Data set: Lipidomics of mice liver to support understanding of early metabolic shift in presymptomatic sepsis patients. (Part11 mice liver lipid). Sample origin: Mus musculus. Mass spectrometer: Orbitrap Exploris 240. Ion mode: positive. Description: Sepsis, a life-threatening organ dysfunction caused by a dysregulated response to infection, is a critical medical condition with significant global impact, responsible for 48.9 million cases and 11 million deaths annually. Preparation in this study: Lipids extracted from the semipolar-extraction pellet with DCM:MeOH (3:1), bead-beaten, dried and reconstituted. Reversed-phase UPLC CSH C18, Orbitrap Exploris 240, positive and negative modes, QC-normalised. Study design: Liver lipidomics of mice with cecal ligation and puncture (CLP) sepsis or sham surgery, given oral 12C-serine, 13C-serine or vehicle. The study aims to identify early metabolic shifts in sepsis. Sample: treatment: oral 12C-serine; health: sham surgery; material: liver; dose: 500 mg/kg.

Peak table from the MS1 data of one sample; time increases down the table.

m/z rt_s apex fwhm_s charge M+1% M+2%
842.566 468 6.9e5 8 - - -
824.472 469 1.0e6 9 - - -
1151.789 469 6.2e5 6 - - -
1176.829 469 5.3e5 9 2 125 -
1162.776 469 5.4e5 7 - - -
789.597 469 5.4e5 5 - - -
857.672 469 4.6e5 5 - - -
796.078 470 1.1e6 8 - - -
599.504 470 9.0e5 7 - - -
411.770 470 7.0e5 12 - - -
823.591 470 6.5e5 9 - - -
872.554 471 5.8e5 11 - - -
1151.285 471 6.7e5 5 - - -
300.145 471 5.3e5 30 - - -
857.585 472 5.2e5 5 - - -
968.541 473 4.4e5 6 - - -
865.532 473 4.1e5 4 - - -
846.459 473 5.9e5 11 - - -
787.548 473 2.8e5 5 - - -
528.411 474 2.6e5 3 - - -
440.358 474 2.2e5 7 - - -
846.600 475 8.6e5 13 1 58 -
940.545 475 3.6e5 6 - - -
282.905 475 2.0e5 9 - - -
521.327 475 1.4e5 7 - - -
274.274 476 2.6e5 91 - - -
558.422 477 1.5e5 9 - - -
685.481 477 1.1e5 5 - - -
860.615 477 4.7e5 12 - - -
737.541 477 1.9e5 3 - - -
848.606 477 1.5e5 7 - - -
338.342 477 1.5e5 9 - - -
772.504 477 1.5e5 3 - - -
236.168 478 3.2e5 16 - - -
814.573 478 2.9e5 10 - - -
701.454 479 1.5e5 4 - - -
893.543 479 1.2e5 3 - - -
350.892 479 1.2e5 7 - - -
700.427 479 1.1e5 4 - - -
335.279 479 1.3e5 8 - - -
